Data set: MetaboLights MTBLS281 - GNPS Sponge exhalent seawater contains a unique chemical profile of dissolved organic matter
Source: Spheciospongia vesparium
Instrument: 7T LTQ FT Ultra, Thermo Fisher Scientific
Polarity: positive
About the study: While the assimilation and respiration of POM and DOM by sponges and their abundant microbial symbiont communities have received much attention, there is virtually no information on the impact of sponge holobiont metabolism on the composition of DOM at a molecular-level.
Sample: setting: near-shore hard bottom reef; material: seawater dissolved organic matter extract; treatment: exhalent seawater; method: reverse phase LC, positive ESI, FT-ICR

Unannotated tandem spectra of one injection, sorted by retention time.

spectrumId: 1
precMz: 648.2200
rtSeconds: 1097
       m/z  Rel. Int.
---------------------
  250.2326        115
  291.1953         50
  320.2503         54
  323.2047        214
  330.9280        101
  370.0471        105
  392.2527         84
  412.3418         62
  418.1212        127
  425.0106         63
  439.9693         48
  446.2545         60
  451.1605        100
  481.3413         51
  483.8112         56
  494.6507         51
  531.1552         57
  533.1740         91
  567.2368         96
  571.1627        120
  585.1897         62
  586.3204         61
  588.4103         62
  592.0876         54
  593.7931        132
  601.5798         56
  603.3101        313
  604.2304        142
  606.1964         46
  611.5201        258
  612.0801        242
  612.9341        488
  619.7877         93
  629.2624        363
  630.0639        999
  631.1281        138

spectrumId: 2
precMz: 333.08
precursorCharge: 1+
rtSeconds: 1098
       m/z  Rel. Int.
---------------------
  269.0962         74
  271.1336         49
  273.1843         46
  277.1097         47
  287.0464        158
  288.0670         41
  289.1961         42
  295.1964         52
  296.3235        118
  297.1357        384
  305.1210        113
  314.1336        142
  315.1466        999

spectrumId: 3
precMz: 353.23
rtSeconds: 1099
       m/z  Rel. Int.
---------------------
  179.0637         45
  181.0241         36
  183.1624         21
  206.9277         41
  226.0001         47
  235.1782         21
  249.1480         20
  253.1770         23
  261.2058         21
  266.9175         47
  270.7568         26
  272.0929         20
  275.1386         41
  279.1040         38
  291.3042         36
  293.1253         88
  295.1221         24
  299.1541         43
  307.0359        155
  308.0961         24
  310.1462         35
  312.0520         23
  316.7603         38
  317.2864        234
  323.2713         27
  325.1907         43
  334.2568         35
  335.0525        999
  336.1432         93

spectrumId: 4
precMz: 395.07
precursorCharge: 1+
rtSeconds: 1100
       m/z  Rel. Int.
---------------------
  123.0829         75
  135.0805         34
  140.9413         23
  147.1197         31
  149.0139         37
  151.0040        212
  161.0896         40
  165.0815         64
  167.0072         52
  169.0263        392
  175.2042         31
  179.0150         65
  181.0893         30
  190.0562         30
  193.1085         49
  197.0256         35
  207.1882         37
  217.1252         27
  235.0591        295
  249.0801         58
  253.0967        261
  267.1206        999
  268.1680         20
  331.0169         27
  335.1438         27
  349.2869         50
  350.2232         23
  351.3589         28
  359.1546         51
  376.2597         50
  377.0267        356

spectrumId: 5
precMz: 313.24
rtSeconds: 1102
       m/z  Rel. Int.
---------------------
  165.1170         35
  183.1329         24
  184.9718         55
  197.0984         23
  210.9406        103
  212.8614         20
  233.1288         23
  249.0909         56
  253.0812         39
  267.1960        221
  268.2186         21
  277.1943        140
  285.1590         37
  295.1357        999
  313.2432         38

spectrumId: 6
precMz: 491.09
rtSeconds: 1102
       m/z  Rel. Int.
---------------------
  277.0609         39
  283.2971         41
  308.8276         28
  327.0145        126
  329.1657         35
  337.0453         51
  345.0983        190
  345.8343         77
  346.3549         90
  354.2946         54
  357.3279         36
  361.2426         32
  363.1871        141
  377.1188         50
  393.1428         37
  399.1220         40
  409.2658         41
  411.1988         38
  414.0744         35
  415.0805         39
  417.2250         58
  418.3727         29
  421.4051         42
  426.2322         49
  427.1547         29
  427.8208        104
  429.4172        101
  430.3924        181
  437.3777         62
  445.1266        164
  445.8878         43
  454.2456         63
  455.0262        394
  459.1570         54
  473.1853        999
  474.1504         75

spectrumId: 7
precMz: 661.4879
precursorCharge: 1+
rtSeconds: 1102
       m/z  Rel. Int.
---------------------
  291.3159         52
  333.1602        237
  359.0579        230
  360.3578         42
  385.0212        158
  386.3342         53
  404.1977         36
  408.4520         36
  418.2137         57
  469.1426         58
  478.2863         89
  495.2665         59
  498.3354         78
  515.0516         56
  534.2768        216
  540.5696         52
  571.4685         56
  573.1422         41
  580.5438         82
  581.0609         44
  587.0903        160
  589.4859         96
  597.2158         50
  599.3253        125
  607.3394         76
  613.2773         66
  614.9788        211
  617.4562         72
  617.9730         57
  625.2909        194
  626.6547         73
  633.0712         48
  642.7402        163
  643.3326        999
  644.1943        329
  652.0064         38

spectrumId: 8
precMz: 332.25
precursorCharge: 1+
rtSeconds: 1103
       m/z  Rel. Int.
---------------------
  278.1279         43
  295.3011         24
  296.2491        999
  305.1270         21
  314.0502        770

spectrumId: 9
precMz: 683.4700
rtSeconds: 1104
       m/z  Rel. Int.
---------------------
  237.0955         63
  255.2223         86
  257.2065         34
  316.3735         30
  348.6505         49
  352.9852         80
  357.2307         87
  375.0300         33
  390.9020         56
  397.0507         71
  401.0420         34
  455.2817         45
  476.3393         61
  483.1759         39
  496.0533         54
  517.2180        104
  532.1406         54
  547.2484         52
  555.6429         84
  556.1597         50
  585.5647         77
  603.8998         60
  624.7798         49
  626.3113         82
  626.8702         44
  629.2757        113
  637.1708         39
  639.3827         85
  641.5722         49
  647.0938        203
  647.7950         62
  664.6622         67
  665.2656        999
  665.8280        163
  666.4583         89
  674.5651         38

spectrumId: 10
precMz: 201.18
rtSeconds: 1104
       m/z  Rel. Int.
---------------------
   95.0346         21
  109.0984         24
  145.0349         82
  155.0639         30
  156.9863         39
  159.0841        211
  165.1112         68
  168.8605         31
  172.1081         32
  173.0307        332
  173.9705         23
  180.1891         20
  183.0808        999
  184.0008         34

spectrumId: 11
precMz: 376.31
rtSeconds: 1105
       m/z  Rel. Int.
---------------------
  248.9922         52
  295.1819         54
  313.0877        156
  329.9674         22
  331.0268        999
  340.1676         23
  358.1228        151
  359.0528         75

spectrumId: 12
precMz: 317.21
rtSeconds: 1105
       m/z  Rel. Int.
---------------------
  123.0928         39
  136.9944         28
  149.0459        121
  163.1866         36
  174.9643        133
  189.0077         73
  200.9747         59
  205.1458         39
  211.1412         43
  215.1125         79
  217.0893         34
  219.1836         28
  225.1278         39
  227.2625         25
  228.9876         40
  233.0730         28
  235.0974         26
  239.2302         27
  243.1395        112
  245.1452         25
  253.1432        225
  255.3079         33
  257.0938         68
  259.1814         32
  261.1325         85
  263.0921         27
  269.1578         25
  271.1506        975
  272.0951         32
  272.9509         39
  275.0850         50
  281.1880        152
  287.1760         39
  289.2663         44
  299.1131        999
  300.1294         36

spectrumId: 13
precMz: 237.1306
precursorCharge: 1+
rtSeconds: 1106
       m/z  Rel. Int.
---------------------
  150.0884         23
  164.1472         36
  165.0643         29
  166.0418         45
  177.0331        221
  177.9902        927
  179.0420         21
  180.2154         23
  187.1688        188
  191.1346         59
  192.0841        476
  193.1311         23
  196.0404         86
  202.1131         25
  210.0942         79
  220.0853        999
  221.0880         32
  223.1822         30

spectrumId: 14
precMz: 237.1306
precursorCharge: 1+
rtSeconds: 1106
       m/z  Rel. Int.
---------------------
  149.0077         38
  162.9918         21
  164.9927         87
  176.9871        999
  181.1168         22
  185.1187         26
  186.0710        132
  191.0391        432
  201.1183         29
  209.1389         30
  219.1040        823

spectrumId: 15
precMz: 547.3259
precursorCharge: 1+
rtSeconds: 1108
       m/z  Rel. Int.
---------------------
  159.1337         43
  173.1853         41
  187.1894         87
  197.0950         82
  215.1845        474
  231.2848         58
  233.0845        387
  243.1743        130
  251.1234        284
  261.1568        237
  269.1120        354
  286.9741         60
  349.1536         72
  373.0702         61
  387.1729         39
  388.2568         52
  417.3024         73
  419.0883        102
  447.3372        124
  465.2361         43
  473.0797         54
  483.0315        236
  484.0035         60
  487.1461         68
  493.2945         81
  501.3290         87
  502.0821        143
  503.2139        180
  505.2349         56
  511.1590        607
  514.8984         96
  527.5914         60
  528.2368         56
  529.1227        999
  530.0317         76
  532.8104         42

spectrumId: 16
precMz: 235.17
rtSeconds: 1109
       m/z  Rel. Int.
---------------------
  107.0593         24
  109.0299         33
  123.0079         31
  137.1679         27
  146.9152         29
  149.1225         24
  150.9647         44
  159.1992         25
  163.0458         52
  164.9647         43
  175.0173        122
  177.0277         56
  179.0349        231
  189.0487        183
  191.0815         33
  193.1645        121
  199.2355         71
  207.1514         90
  217.0916        999
  218.0030         28
  220.1171         26

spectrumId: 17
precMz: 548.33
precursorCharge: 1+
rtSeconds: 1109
       m/z  Rel. Int.
---------------------
  172.9845        131
  187.1370        180
  197.2380        168
  199.0306         76
  215.0670        645
  216.0896        208
  233.1058        624
  234.1362        273
  243.1202        599
  251.0668        464
  252.1139        219
  261.0727        610
  262.0280        250
  269.1584        563
  270.1863         74
  287.1121         86
  333.1341         73
  362.1917         99
  372.2677        106
  373.2846        121
  421.1733        178
  430.8969        104
  466.8755         75
  484.9763         83
  501.4461        128
  502.1953        217
  503.1912        262
  505.0397         86
  511.2986        337
  512.3102        416
  513.2885        167
  520.2941         81
  529.4098        299
  530.2179        999
  531.0264        822
  539.2599         96

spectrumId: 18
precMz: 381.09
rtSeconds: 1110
       m/z  Rel. Int.
---------------------
  201.2448         54
  207.2355         34
  209.2022         21
  217.0377         34
  219.0442         27
  235.1932         29
  236.1983         33
  237.2745         27
  247.0322         35
  253.0010        168
  275.2130         69
  279.2830         21
  291.3139         34
  295.1650         27
  301.0476         46
  305.1003         27
  309.2763         28
  317.2996         52
  318.3579         34
  319.2736         33
  321.2134         61
  323.1316         59
  325.0359         24
  327.0969         29
  334.1344         32
  335.0384        246
  336.3089         33
  337.0690         38
  339.2189         40
  345.1809        154
  349.1896         51
  353.1116         21
  362.2066        171
  363.0588        999
  363.8736         45
  375.3848         21

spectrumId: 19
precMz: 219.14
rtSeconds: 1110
       m/z  Rel. Int.
---------------------
   80.9926         40
   82.9044         20
   95.0179         21
  106.9415         81
  109.0670         92
  121.0246        299
  123.0689         38
  131.1345         70
  133.0187         71
  134.9304        234
  137.1024         29
  145.0857        161
  147.1436         93
  149.0574        187
  157.9282         51
  159.0181        160
  160.9650        123
  162.9939        999
  165.0128         21
  169.0453         28
  172.0555         22
  173.0838        436
  175.0327         94
  176.0818         30
  177.0502        639
  177.8962         21
  186.1270         42
  189.0019         23
  190.0805         25
  191.0309        392
  201.0203        598
  201.8718         34
  203.1707        130
  204.1540         29

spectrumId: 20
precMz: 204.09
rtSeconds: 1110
       m/z  Rel. Int.
---------------------
   83.9414         22
  126.0038        548
  137.9911        148
  148.0671         38
  158.0210         32
  160.0712         64
  162.0805         56
  167.8998        448
  175.0668         32
  176.0729         82
  185.9729        999
  188.9995         74

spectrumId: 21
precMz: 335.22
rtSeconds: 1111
       m/z  Rel. Int.
---------------------
  189.1153         23
  207.0770         33
  219.1242         35
  229.1563         25
  233.1690         21
  261.1062         56
  271.2719         48
  273.1948         49
  275.2951         63
  277.1651         31
  281.2635         24
  289.1030        119
  299.1974        108
  303.2758         23
  307.1524         43
  317.1185        999
  318.1491         38

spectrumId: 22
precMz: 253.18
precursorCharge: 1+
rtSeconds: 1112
       m/z  Rel. Int.
---------------------
  107.0044         27
  123.0768         30
  125.0955         41
  175.1136         50
  189.1391         43
  193.1291         58
  195.1219         57
  207.1017        227
  217.0763        168
  225.1808         34
  235.0721        999

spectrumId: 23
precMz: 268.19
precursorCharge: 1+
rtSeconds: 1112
       m/z  Rel. Int.
---------------------
  178.0809         21
  180.0419         30
  182.0620         34
  185.9730         39
  192.1421         24
  194.1658         23
  197.9118         28
  203.8487         24
  206.0401         21
  208.1285         52
  212.0125         34
  221.9884        105
  223.1190         57
  224.0592         42
  225.1812         25
  226.1746         28
  227.0202         37
  232.1131         39
  239.9805         45
  250.0178        999
  251.0046        426

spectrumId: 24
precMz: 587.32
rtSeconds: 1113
       m/z  Rel. Int.
---------------------
  228.1433         33
  291.1628        106
  301.1052        230
  309.1833        999
  310.0756         59
  331.2769         45
  333.2213         44
  365.2339         29
  445.5140         24
  459.2616         80
  460.3304         33
  466.9027         65
  474.5695         25
  487.2897         33
  496.9705         23
  503.1696         23
  507.0502         50
  512.2671         27
  515.1451         34
  522.8358        104
  525.2577         21
  527.2838         46
  528.2249         32
  529.5998         24
  533.5396         34
  540.6675         57
  541.2081         45
  542.3049         68
  543.1357         80
  544.1758         42
  551.2842        193
  554.7915         36
  555.8400         55
  569.0645        845
  570.3290         58
  577.5927         48

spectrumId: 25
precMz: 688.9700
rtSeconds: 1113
       m/z  Rel. Int.
---------------------
  201.0640         52
  281.2538         48
  299.2285         43
  304.1783         38
  366.3423         41
  368.2888        112
  373.2791         42
  406.7722         46
  435.1237         37
  439.0970         65
  455.4188         42
  471.5332        139
  473.3094        168
  500.5120         38
  504.3078         52
  533.9993         57
  539.1586         60
  561.3041         72
  568.2379         40
  579.0344         43
  583.1538         89
  597.3981         75
  599.0414         76
  601.3149         46
  625.2143        158
  626.4479        151
  627.4246         38
  630.6389         49
  644.2820         52
  645.3537        191
  652.0351        114
  652.5649         59
  653.1807        351
  657.1799         69
  670.2072        709
  671.3381        999

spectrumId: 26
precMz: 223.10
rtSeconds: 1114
       m/z  Rel. Int.
---------------------
  162.9704        136
  167.0580         64
  176.9801        999
  181.1291         26
  195.1257         25
  205.0964        241

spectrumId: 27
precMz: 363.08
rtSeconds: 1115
       m/z  Rel. Int.
---------------------
  108.9196         34
  164.9729         44
  175.1501         27
  189.0930        128
  190.9879         21
  193.1493         34
  199.0832         33
  205.1648         20
  207.1501         40
  217.1667        159
  218.1281        344
  226.9511         30
  235.0942        280
  236.0655         75
  247.1691         21
  283.3217         22
  287.0753         20
  289.0513         32
  299.3160         43
  300.1783         22
  301.2620         24
  303.1602         47
  305.0858         22
  309.2073         23
  317.0693        157
  319.0716         39
  327.1083        171
  333.2357         35
  344.1175        152
  345.0782        999
  346.0764         27

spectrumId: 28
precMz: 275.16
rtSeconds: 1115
       m/z  Rel. Int.
---------------------
  129.1072         29
  149.0718         23
  173.0598         55
  185.0131         47
  187.1546         44
  189.1894         26
  191.1138         22
  197.0394         41
  201.0793         75
  203.1110         23
  211.1299         40
  215.1112         85
  216.8934         58
  218.2141         30
  219.0112        112
  229.1598        189
  231.0792         42
  233.0444        102
  234.1958         38
  239.2970        121
  243.1706         94
  247.1868         87
  257.0606        999
  258.1735         24
  260.0439         30

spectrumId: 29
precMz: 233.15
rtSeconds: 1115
       m/z  Rel. Int.
---------------------
  121.1227         22
  122.8874         31
  130.9352         41
  133.0428         24
  135.0311         25
  148.9224         60
  150.9258         30
  158.9590         22
  163.1813         56
  171.0890         42
  173.1177        119
  175.0392         59
  177.0322         76
  187.0598        419
  189.0395         67
  190.0144         24
  191.0200        268
  197.1018         54
  200.8358         23
  205.0609        150
  215.1107        999
  216.1081         26

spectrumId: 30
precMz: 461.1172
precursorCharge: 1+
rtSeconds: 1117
       m/z  Rel. Int.
---------------------
  247.2593         25
  251.3009         22
  279.2740         67
  296.9586        147
  298.2254         28
  315.1821        220
  316.1513         59
  333.1490         54
  354.1684         30
  360.8322         22
  365.2057         22
  397.3185         32
  398.1295         26
  401.2242         29
  407.2236         46
  414.1468         45
  415.0641        143
  416.2637         41
  417.2758         47
  424.0739         21
  425.0733        233
  425.7188         23
  442.3040        380
  443.0376        999
  444.0529         36

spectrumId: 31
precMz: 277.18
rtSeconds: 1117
       m/z  Rel. Int.
---------------------
  171.2098        109
  177.1393         27
  216.9992         22
  221.0590         25
  221.8854        110
  231.1786         77
  235.1568        999
  241.0488         35
  249.1347         26
  259.1088        220

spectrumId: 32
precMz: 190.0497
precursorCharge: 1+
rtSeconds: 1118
       m/z  Rel. Int.
---------------------
  107.1439         20
  117.9689         21
  134.1263         77
  144.0199         65
  146.0927         20
  146.8906         92
  147.9937         57
  148.9198        999
  153.9955         36
  161.1151         54
  162.1372        157
  168.9720         38
  172.1299        232
  172.8892         45
  175.0767        106

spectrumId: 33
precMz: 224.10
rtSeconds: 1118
       m/z  Rel. Int.
---------------------
  163.0030         34
  176.9904        262
  177.8918        999
  182.9656         26
  205.0430         55
  206.0521         78

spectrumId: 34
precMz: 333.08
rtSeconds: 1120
       m/z  Rel. Int.
---------------------
  233.1255         45
  245.2578         60
  255.1010         46
  258.9924         45
  269.1183        103
  271.0526         69
  273.0495        127
  287.1128        318
  289.1179         77
  296.2817         57
  297.2104        298
  305.1910        109
  315.1209        999

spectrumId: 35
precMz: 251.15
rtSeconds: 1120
       m/z  Rel. Int.
---------------------
   87.0237         27
  133.1066         86
  144.9738        105
  147.0698         52
  161.1515         30
  164.9236         25
  173.1126         40
  174.9965         21
  177.0239         23
  179.0016        421
  181.0980         22
  187.0607         50
  189.0274        215
  191.0212         48
  193.0406         24
  195.0107         27
  201.0604        396
  202.1296         68
  203.0642        135
  205.1353         94
  207.1098         25
  209.0697         53
  215.0101         78
  223.2046         40
  232.1121         21
  233.0775        999
  233.9925         21

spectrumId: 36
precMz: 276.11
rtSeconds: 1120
       m/z  Rel. Int.
---------------------
  125.1547         35
  133.0414         40
  137.1078         89
  138.0551        112
  145.1443         69
  160.9947         28
  169.1469         30
  171.1432         28
  171.9359         37
  173.9891         30
  192.0926         65
  198.2472         61
  200.2580         41
  200.9963         56
  206.0986         39
  211.1157         44
  213.1808         29
  215.2132         74
  216.0482        130
  217.0771        104
  226.0969         36
  227.8236         28
  230.0379        438
  232.1313        176
  233.1870        119
  234.1129        175
  239.2325        132
  240.2072        206
  241.2581         38
  248.1371        175
  257.1856        193
  258.1386        999
  259.1530        285
  261.0994         51
  262.8855         34
  266.7202         90

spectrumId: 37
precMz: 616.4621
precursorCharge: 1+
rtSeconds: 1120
       m/z  Rel. Int.
---------------------
  233.2511         28
  291.1100         97
  348.8454        140
  362.1694         44
  406.8780         31
  441.9734         32
  488.1534         35
  489.5363         26
  516.5972         23
  554.9283         28
  563.1431         36
  573.2889         51
  577.7195         23
  581.0994         51
  587.9006         24
  597.7274         95
  598.2780        286
  599.0525        999

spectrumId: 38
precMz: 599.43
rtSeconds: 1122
       m/z  Rel. Int.
---------------------
  175.0039        108
  233.0984        158
  251.0393         56
  291.1328         94
  309.3383         60
  320.8264         59
  331.1895         89
  337.1539         55
  349.1225         54
  367.3290         79
  371.2489         50
  405.4828         54
  420.4169         43
  425.1077         69
  452.9798         75
  465.1147         50
  471.3624         97
  477.2379         49
  481.0587         49
  484.9841         52
  493.0345         56
  515.8890         62
  517.3793         49
  525.1807        144
  537.3719        104
  540.8863         57
  543.4144         41
  545.9880         61
  554.0172         45
  555.1605        117
  561.1539         49
  563.1091         73
  569.1389         58
  581.0297        999
  582.0585         48
  582.5707         51

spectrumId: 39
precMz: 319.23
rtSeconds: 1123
       m/z  Rel. Int.
---------------------
  135.0278         34
  147.1298         27
  157.0033         47
  159.0481         32
  173.1359         47
  181.0969         35
  183.0700         96
  189.1405         23
  191.1399         91
  195.0345         30
  197.0975         74
  209.0576         51
  213.2046         24
  223.1734         52
  225.1711         26
  227.1676         23
  241.0046         76
  255.1011        115
  259.2107         42
  265.1452         87
  273.1244         65
  276.8855         23
  283.2300        277
  301.0964        999

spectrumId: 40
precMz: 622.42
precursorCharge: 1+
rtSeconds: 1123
       m/z  Rel. Int.
---------------------
  315.0011        166
  331.3354        150
  332.2804         77
  375.2682         94
  380.2252         71
  389.2358        165
  429.4740        146
  434.1757        124
  448.1735         74
  459.2674        107
  468.0499        136
  476.5069        135
  487.3741        162
  506.5775         88
  509.2243        101
  515.2010         70
  530.7516         88
  537.3551        116
  541.0412        261
  546.8110         68
  548.5060         93
  557.1791         95
  559.1439         69
  560.4441        418
  563.3062        142
  564.0195         82
  568.6647        113
  569.3187        153
  575.3550        138
  578.4141         71
  584.0624         99
  586.2806        535
  587.1323        241
  603.9846        999
  605.0865        716
  606.1735         75
